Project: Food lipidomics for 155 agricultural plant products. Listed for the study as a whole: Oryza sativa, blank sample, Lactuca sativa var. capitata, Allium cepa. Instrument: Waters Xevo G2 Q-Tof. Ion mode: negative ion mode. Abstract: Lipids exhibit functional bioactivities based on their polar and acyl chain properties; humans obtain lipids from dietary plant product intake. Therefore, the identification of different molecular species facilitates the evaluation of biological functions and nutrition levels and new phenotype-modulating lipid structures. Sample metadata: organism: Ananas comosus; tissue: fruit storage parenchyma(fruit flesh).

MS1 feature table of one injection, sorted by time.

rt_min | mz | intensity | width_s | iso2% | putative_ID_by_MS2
2.96 | 109.040 | 8.3e2 | 11 | - |
2.98 | 109.044 | 7.5e2 | 2 | - |
2.99 | 605.405 | 8.6e2 | 3 | - |
3.02 | 219.847 | 7.8e2 | 7 | - |
3.02 | 195.813 | 7.9e2 | 4 | - |
3.05 | 322.716 | 8.5e2 | 3 | - |
3.06 | 180.841 | 1.6e3 | 2 | - |
3.09 | 320.711 | 7.7e2 | 2 | - |
3.10 | 115.003 | 1.2e3 | 1 | - |
3.11 | 221.847 | 8.0e2 | 1 | - |
3.11 | 195.813 | 8.5e2 | 2 | - |
3.12 | 197.808 | 7.5e2 | 5 | - |
3.17 | 619.419 | 1.5e3 | 3 | - |
3.17 | 221.842 | 7.3e2 | 3 | - |
3.21 | 219.846 | 9.0e2 | 6 | - |
3.21 | 109.041 | 8.2e2 | 5 | - |
3.21 | 327.288 | 7.5e2 | 4 | - |
3.23 | 221.900 | 7.7e2 | 3 | - |
3.27 | 607.422 | 1.1e4 | 4 | 11 |
3.28 | 597.394 | 2.7e3 | 4 | 41 |
3.29 | 619.424 | 7.9e2 | 4 | - |
3.30 | 191.019 | 9.8e2 | 2 | - |
3.32 | 176.844 | 1.6e3 | 9 | - |
3.32 | 736.496 | 7.2e2 | 3 | - |
3.32 | 144.883 | 7.1e2 | 2 | - |
3.33 | 100.934 | 1.8e3 | 22 | - |
3.33 | 195.814 | 7.2e2 | 2 | - |
3.34 | 283.265 | 4.3e3 | 3 | - |
3.36 | 609.439 | 1.6e3 | 4 | - |
3.36 | 195.807 | 8.5e2 | 6 | - |
3.39 | 621.438 | 2.8e4 | 4 | - |
3.39 | 611.409 | 6.8e3 | 4 | 41 |
3.39 | 635.452 | 8.0e2 | 4 | - |
3.40 | 158.976 | 1.5e3 | 30 | - |
3.48 | 195.811 | 7.2e2 | 3 | - |
3.49 | 738.508 | 1.8e3 | 4 | 12 |
3.50 | 199.806 | 1.1e3 | 1 | - |
3.50 | 623.455 | 4.6e3 | 3 | 9 |
3.50 | 815.494 | 2.3e3 | 4 | 32 |
3.50 | 1095.557 | 1.3e3 | 2 | - |
3.50 | 998.578 | 1.2e3 | 6 | - |
3.51 | 981.576 | 9.3e3 | 5 | 19 |
3.51 | 971.554 | 2.2e3 | 3 | 42 |
3.53 | 981.584 | 7.2e3 | 5 | 25 |
3.53 | 100.933 | 1.9e3 | 29 | - |
3.53 | 935.577 | 1.1e3 | 4 | - |
3.53 | 191.021 | 7.9e2 | 3 | - |
3.54 | 831.505 | 2.0e4 | 4 | 16 | PI 34:3, C43H77O13P [M-H]-
3.54 | 929.460 | 8.4e2 | 2 | - |
3.58 | 842.515 | 8.5e2 | 3 | - |
3.59 | 106.040 | 1.0e3 | 2 | - |
3.59 | 841.514 | 7.7e2 | 4 | - |
3.59 | 857.518 | 4.5e3 | 3 | 13 |
3.60 | 756.482 | 1.2e3 | 4 | - |
3.61 | 109.041 | 1.1e3 | 2 | - |
3.61 | 133.015 | 2.1e3 | 2 | - |
3.62 | 822.528 | 7.9e2 | 6 | - |
3.62 | 322.710 | 1.0e3 | 3 | - |
3.63 | 734.477 | 7.2e3 | 3 | 12 | PE 36:6, C41H70NO8P [M-H]-
3.65 | 743.489 | 5.3e3 | 4 | - |
3.65 | 685.466 | 7.2e2 | 2 | - |
3.65 | 684.473 | 1.1e3 | 4 | - |
3.66 | 841.448 | 7.4e2 | 2 | - |
3.67 | 740.526 | 2.1e3 | 3 | 15 |
3.67 | 817.517 | 1.9e3 | 3 | - |
3.67 | 756.493 | 8.5e2 | 1 | - |
3.68 | 765.518 | 1.5e3 | 3 | - |
3.68 | 845.524 | 8.8e2 | 3 | - |
3.69 | 769.498 | 8.5e2 | 4 | - |
3.70 | 983.595 | 4.3e3 | 3 | 31 |
3.70 | 1097.561 | 1.1e3 | 4 | - |
3.71 | 833.520 | 1.8e4 | 4 | 14 | PI 34:2, C43H79O13P [M-H]-
3.71 | 973.568 | 8.9e2 | 4 | - |
3.72 | 1000.595 | 8.0e2 | 5 | - |
3.76 | 669.445 | 8.0e2 | 3 | - |
3.76 | 859.534 | 3.4e3 | 3 | - |
3.76 | 933.503 | 1.3e3 | 3 | - |
3.78 | 819.528 | 2.2e4 | 4 | 16 |
3.78 | 809.500 | 5.1e3 | 3 | 59 |
3.78 | 836.516 | 4.0e3 | 5 | - |
3.78 | 872.500 | 7.8e2 | 4 | - |
3.78 | 773.523 | 7.1e2 | 5 | - |
3.79 | 158.974 | 1.7e3 | 6 | - |
3.80 | 109.040 | 7.8e2 | 5 | - |
3.81 | 793.517 | 5.4e3 | 4 | 20 |
3.82 | 736.493 | 1.0e4 | 4 | - | PE 36:5, C41H72NO8P [M-H]-
3.82 | 745.504 | 5.0e3 | 5 | 9 |
3.82 | 683.466 | 1.4e3 | 4 | - |
3.82 | 698.474 | 1.2e3 | 2 | - |
3.83 | 765.518 | 4.4e3 | 5 | - |
3.83 | 860.535 | 1.9e3 | 7 | - |
3.84 | 824.545 | 1.3e3 | 5 | - |
3.85 | 1011.552 | 1.4e3 | 3 | - |
3.85 | 978.590 | 1.0e3 | 4 | - |
3.86 | 959.597 | 2.0e4 | 4 | 20 |
3.86 | 976.589 | 2.9e3 | 5 | - |
3.86 | 767.534 | 2.6e3 | 5 | - |
3.87 | 949.573 | 3.5e3 | 4 | 51 |
3.87 | 913.592 | 3.3e3 | 5 | - |
3.87 | 1073.575 | 1.5e3 | 4 | - |
3.88 | 742.541 | 2.1e3 | 5 | - |
3.89 | 791.534 | 1.9e3 | 4 | - |
3.89 | 709.478 | 1.1e3 | 5 | - |
3.92 | 835.537 | 2.4e4 | 5 | 15 | PI 34:1, C43H81O13P [M-H]-
3.92 | 939.604 | 1.4e3 | 5 | - |
3.93 | 985.614 | 1.1e4 | 4 | 20 |
3.93 | 975.585 | 2.1e3 | 4 | - |
3.93 | 1002.603 | 1.9e3 | 5 | - |
3.93 | 1099.590 | 9.6e2 | 5 | - |
3.97 | 722.509 | 8.1e2 | 4 | - |
3.97 | 838.540 | 7.2e2 | 3 | - |
3.98 | 800.545 | 5.1e3 | 7 | 13 |
3.98 | 861.549 | 4.0e3 | 4 | - |
3.99 | 712.493 | 3.3e4 | 4 | 11 | PE 34:3, C39H72NO8P [M-H]-
3.99 | 383.353 | 3.8e3 | 5 | - |
3.99 | 821.545 | 1.7e3 | 5 | 21 |
3.99 | 813.420 | 7.4e2 | 3 | - |
4.00 | 1425.992 | 1.5e3 | 4 | - |
4.03 | 747.516 | 1.3e4 | 6 | 12 | PG 34:1, C40H77O10P [M-H]-
4.03 | 767.529 | 2.3e3 | 4 | 15 |
4.03 | 685.481 | 1.3e3 | 7 | - |
4.05 | 738.508 | 1.5e4 | 6 | 14 | PE 36:4, C41H74NO8P [M-H]-
4.06 | 961.609 | 1.7e4 | 5 | 19 |
4.06 | 826.560 | 6.6e3 | 9 | - |
4.08 | 951.579 | 1.8e3 | 4 | 53 |
4.08 | 979.604 | 1.4e3 | 6 | - |
4.10 | 773.534 | 1.2e3 | 5 | - |
4.11 | 133.014 | 1.6e3 | 17 | - |
4.11 | 711.498 | 9.0e2 | 5 | - |
4.11 | 180.839 | 1.3e3 | 8 | - |
4.11 | 828.569 | 9.8e2 | 9 | - |
4.11 | 688.495 | 9.6e2 | 6 | - |
4.11 | 825.586 | 7.3e2 | 3 | - |
4.12 | 786.572 | 7.3e3 | 4 | 14 |
4.12 | 1254.758 | 1.7e3 | 6 | 38 |
4.12 | 779.550 | 1.0e3 | 3 | - |
4.13 | 987.625 | 6.1e3 | 4 | 25 |
4.13 | 803.564 | 4.6e3 | 5 | - |
4.13 | 776.545 | 4.3e3 | 4 | - |
4.13 | 740.566 | 3.5e3 | 4 | 24 |
4.13 | 977.597 | 1.5e3 | 7 | - |
4.13 | 1005.627 | 1.1e3 | 3 | - |
4.13 | 1300.759 | 9.3e2 | 3 | - |
4.13 | 874.584 | 7.5e2 | 4 | - |
4.13 | 1102.605 | 7.4e2 | 3 | - |
4.14 | 900.548 | 2.1e3 | 5 | - |
4.15 | 777.550 | 2.5e3 | 3 | - |
4.15 | 1004.612 | 1.3e3 | 2 | - |
4.16 | 797.541 | 6.8e3 | 3 | 12 |
4.16 | 805.559 | 1.2e3 | 4 | - |
4.16 | 789.518 | 1.2e3 | 3 | - |
4.16 | 911.516 | 8.1e2 | 2 | - |
4.17 | 814.532 | 2.4e3 | 3 | - |
4.17 | 793.546 | 2.1e3 | 4 | 16 |
4.17 | 816.525 | 7.4e2 | 7 | - |
4.18 | 176.843 | 1.5e3 | 49 | - |
4.18 | 788.510 | 1.3e3 | 4 | - |
4.18 | 743.536 | 8.1e2 | 6 | - |
4.19 | 397.368 | 2.8e3 | 4 | - |
4.20 | 714.507 | 2.5e4 | 4 | 12 | PE 34:2, C39H74NO8P [M-H]-
4.20 | 989.623 | 1.1e3 | 4 | - |
4.20 | 717.525 | 7.2e2 | 6 | - |
4.21 | 1430.022 | 1.1e3 | 4 | 53 |
4.21 | 815.531 | 1.0e3 | 7 | - |
4.21 | 979.597 | 8.2e2 | 3 | - |
4.22 | 802.558 | 4.5e3 | 8 | - |
4.23 | 823.557 | 7.9e3 | 4 | 18 |
4.23 | 937.605 | 4.3e3 | 5 | - |
4.23 | 840.544 | 2.1e3 | 5 | - |
4.23 | 688.505 | 7.4e2 | 8 | - |
4.25 | 769.545 | 4.4e3 | 5 | - |
4.25 | 863.568 | 2.1e3 | 7 | - |
4.25 | 1013.637 | 1.1e3 | 5 | - |
4.27 | 740.522 | 1.4e4 | 4 | 12 | PE 36:3, C41H76NO8P [M-H]-
4.27 | 828.576 | 5.7e3 | 10 | - |
4.27 | 702.512 | 1.0e3 | 4 | - |
4.31 | 963.626 | 2.4e4 | 5 | 20 |
4.31 | 980.613 | 6.4e3 | 7 | 14 |
4.31 | 917.619 | 3.1e3 | 5 | - |
4.31 | 1077.604 | 2.1e3 | 5 | - |
4.31 | 918.612 | 1.9e3 | 5 | - |
4.31 | 1031.618 | 1.0e3 | 5 | - |
4.31 | 1015.593 | 9.9e2 | 4 | - |
4.33 | 953.595 | 6.6e3 | 5 | 49 |
4.33 | 795.558 | 1.7e3 | 8 | - |
4.33 | 790.553 | 1.4e3 | 6 | - |
4.33 | 830.582 | 8.6e2 | 10 | - |
4.35 | 713.509 | 8.8e2 | 6 | - |
4.35 | 845.562 | 7.2e2 | 6 | - |
4.37 | 979.618 | 3.1e3 | 6 | - |
4.38 | 989.640 | 1.1e4 | 5 | 24 |
4.38 | 789.525 | 2.6e3 | 4 | - |
4.38 | 943.626 | 1.5e3 | 4 | - |
4.38 | 299.188 | 7.3e2 | 6 | - |
4.39 | 1006.630 | 2.1e3 | 6 | - |
4.39 | 1103.616 | 1.4e3 | 2 | - |
4.39 | 817.550 | 1.0e3 | 4 | - |
4.39 | 801.556 | 8.2e2 | 4 | - |
4.40 | 799.558 | 6.4e3 | 4 | - |
4.40 | 1041.607 | 8.6e2 | 4 | - |
